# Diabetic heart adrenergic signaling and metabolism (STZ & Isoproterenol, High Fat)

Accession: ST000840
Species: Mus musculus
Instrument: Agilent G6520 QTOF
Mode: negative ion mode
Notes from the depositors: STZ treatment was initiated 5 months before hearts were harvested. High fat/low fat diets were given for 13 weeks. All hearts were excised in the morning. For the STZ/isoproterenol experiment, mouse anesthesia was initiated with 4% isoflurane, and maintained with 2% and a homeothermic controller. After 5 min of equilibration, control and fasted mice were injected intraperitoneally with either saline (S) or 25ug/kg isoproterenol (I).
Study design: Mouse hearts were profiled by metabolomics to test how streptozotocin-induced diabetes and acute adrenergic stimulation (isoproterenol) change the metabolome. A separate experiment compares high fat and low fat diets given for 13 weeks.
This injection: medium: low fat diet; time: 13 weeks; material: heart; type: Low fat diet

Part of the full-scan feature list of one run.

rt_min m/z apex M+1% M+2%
10.19 250.830 1.9e3 - -
10.19 248.833 1.3e3 - -
10.19 355.835 8.2e2 - -
10.19 154.169 7.9e2 - -
10.21 319.132 9.1e2 - -
10.23 182.005 1.8e3 - -
10.23 115.037 1.5e3 - -
10.24 274.047 1.0e3 - -
10.24 357.833 8.8e2 - -
10.26 235.035 3.1e3 - -
10.26 132.916 1.1e3 - -
10.28 658.561 1.1e3 - -
10.28 160.840 8.8e2 - -
10.29 945.491 2.8e3 - -
10.29 360.117 1.6e3 - -
10.29 1002.450 1.1e3 - -
10.29 522.162 1.1e3 - -
10.29 804.544 9.4e2 - -
10.31 635.197 1.6e3 - -
10.31 249.032 1.2e3 - -
10.31 750.527 1.1e3 - -
10.33 110.070 1.6e3 - -
10.33 154.877 1.3e3 - -
10.34 822.457 1.0e3 - -
10.34 209.019 9.4e2 - -
10.34 251.098 8.9e2 - -
10.34 793.543 8.3e2 - -
10.36 959.956 1.6e3 - -
10.36 946.492 1.2e3 53 -
10.36 198.954 1.1e3 - -
10.36 743.527 8.2e2 - -
10.36 802.544 8.1e2 - -
10.36 194.901 8.1e2 - -
10.36 636.199 7.7e2 - -
10.38 150.883 3.8e3 - -
10.38 135.027 1.7e3 - -
10.38 301.157 1.4e3 - -
10.38 1003.449 1.2e3 - -
10.38 267.068 7.9e2 - -
10.39 442.127 1.7e3 - -
10.39 210.838 1.6e3 - -
10.39 444.666 1.4e3 - -
10.39 187.059 1.3e3 - -
10.39 208.841 1.3e3 - -
10.39 699.462 1.2e3 - -
10.39 446.665 9.5e2 - -
10.39 562.580 9.2e2 - -
10.39 260.144 8.7e2 - -
10.41 421.218 2.6e3 34 16
10.41 312.903 1.7e3 - -
10.41 136.889 1.6e3 - -
10.41 1001.449 1.6e3 - -
10.41 846.477 1.3e3 57 56
10.41 504.620 1.2e3 - -
10.41 500.626 1.0e3 - -
10.41 330.914 1.0e3 - -
10.41 844.542 1.0e3 - -
10.43 258.916 3.7e3 - -
10.43 232.920 2.1e3 - -
10.43 820.456 1.9e3 - -
10.43 247.112 1.7e3 - -
10.43 326.752 1.6e3 - -
10.43 325.025 1.6e3 - -
10.43 345.082 1.2e3 - -
10.43 96.920 9.1e2 - -
10.43 501.096 8.5e2 - -
10.43 991.936 8.5e2 - -
10.43 384.711 7.9e2 - -
10.43 314.899 7.8e2 - -
10.44 247.036 3.4e3 - -
10.44 443.124 2.5e3 - -
10.44 208.930 2.3e3 - -
10.44 926.505 2.3e3 66 100
10.44 818.553 1.8e3 59 -
10.44 217.111 1.4e3 - -
10.44 215.029 1.4e3 - -
10.44 345.086 1.3e3 - -
10.44 986.461 1.3e3 55 -
10.44 502.625 1.3e3 - -
10.44 367.235 1.2e3 - -
10.44 210.927 1.2e3 - -
10.44 442.669 1.1e3 - -
10.44 257.919 9.8e2 - -
10.44 558.584 8.8e2 - -
10.44 1159.971 8.3e2 - -
10.44 919.491 7.8e2 - -
10.46 944.495 2.4e3 - -
10.46 187.104 1.8e3 - -
10.46 272.790 1.8e3 - -
10.46 328.751 1.5e3 - -
10.46 195.039 1.5e3 - -
10.46 560.582 1.3e3 - -
10.46 203.013 1.2e3 - -
10.46 324.757 9.9e2 - -
10.46 212.835 9.2e2 - -
10.46 162.836 8.6e2 - -
10.46 889.541 8.3e2 - -
10.46 160.057 7.8e2 - -
10.48 127.040 2.2e3 - -
10.48 217.108 1.9e3 - -
10.48 254.028 1.4e3 - -
10.48 395.093 1.2e3 - -
10.48 144.041 1.1e3 - -
10.48 519.098 1.0e3 - -
10.48 657.565 8.6e2 - -
10.48 327.022 8.4e2 - -
10.49 254.031 1.3e3 - -
10.49 821.460 1.2e3 - -
10.49 253.044 8.1e2 - -
10.51 260.840 1.0e3 - -
10.51 197.803 1.0e3 - -
10.51 132.916 9.5e2 - -
10.51 160.838 8.1e2 - -
10.53 982.546 1.4e3 - -
10.53 314.805 8.4e2 - -
10.54 198.888 2.8e3 - -
10.54 256.846 2.8e3 - -
10.54 258.842 2.0e3 - -
10.54 405.146 9.9e2 - -
10.56 248.889 1.8e3 - -
10.56 167.037 1.1e3 - -
10.56 243.062 1.0e3 - -
10.58 176.040 2.4e3 - -
10.58 180.922 2.4e3 - -
10.58 362.809 1.1e3 - -
10.58 181.005 1.0e3 - -
10.58 400.861 8.7e2 - -
10.58 204.964 8.1e2 - -
10.58 262.867 7.9e2 - -
10.59 228.927 2.6e3 - -
10.59 238.880 2.3e3 - -
10.59 286.885 2.3e3 - -
10.59 240.877 1.8e3 - -
10.59 298.834 8.4e2 - -
10.59 204.908 8.4e2 - -
10.59 392.848 8.0e2 - -
10.61 352.856 1.8e3 - -
10.61 907.513 1.2e3 57 -
10.61 364.806 9.2e2 - -
10.61 164.973 8.9e2 - -
10.61 346.840 8.6e2 - -
10.61 257.062 8.1e2 - -
10.63 200.885 1.9e3 - -
10.63 294.898 1.9e3 - -
10.63 208.956 1.5e3 - -
10.63 344.844 1.2e3 - -
10.63 144.965 1.2e3 - -
10.63 410.814 1.0e3 - -
10.63 214.951 8.8e2 - -
10.63 257.056 7.9e2 - -
10.64 246.893 3.9e3 - -
10.64 412.805 7.8e2 - -
10.66 150.996 2.7e3 - -
10.66 304.851 2.3e3 - -
10.66 216.968 2.3e3 - -
10.66 280.976 9.3e2 - -
10.68 214.043 2.0e3 - -
10.69 143.049 1.7e3 - -
10.69 206.989 1.3e3 - -
10.69 306.846 1.2e3 - -
10.69 280.973 1.1e3 - -
10.69 160.041 8.4e2 - -
10.71 168.961 1.9e3 - -
10.71 397.065 1.8e3 - -
10.71 244.997 1.5e3 - -
10.71 190.990 1.5e3 - -
10.71 130.048 1.4e3 - -
10.71 172.019 1.2e3 - -
10.71 846.467 1.1e3 - -
10.71 169.004 8.8e2 - -
10.71 313.043 7.7e2 - -
10.72 129.015 3.3e3 - -
10.72 166.948 1.2e3 - -
10.72 316.803 7.9e2 - -
10.76 846.486 9.4e2 - -
10.77 135.041 8.4e2 - -
10.79 402.801 8.1e2 - -
10.81 383.107 3.0e3 25 -
10.81 134.044 1.1e3 - -
10.82 279.062 3.2e3 - -
10.82 287.052 2.3e3 - -
10.82 278.065 1.3e3 - -
10.84 182.919 1.1e3 - -
10.86 137.032 1.9e3 - -
10.86 117.054 1.2e3 - -
10.86 775.529 1.1e3 - -
10.86 896.568 8.9e2 - -
10.87 174.012 1.6e3 - -
10.87 302.049 1.2e3 - -
10.87 162.956 1.1e3 - -
10.87 118.967 8.3e2 - -
10.87 747.482 8.3e2 - -
10.89 820.460 1.1e3 - -
10.89 99.006 9.5e2 - -
10.89 150.019 8.7e2 - -
10.91 967.528 1.2e3 - -
10.92 164.974 1.1e3 - -
10.92 181.001 9.3e2 - -
10.92 603.949 8.0e2 - -
10.94 846.473 1.4e3 44 -
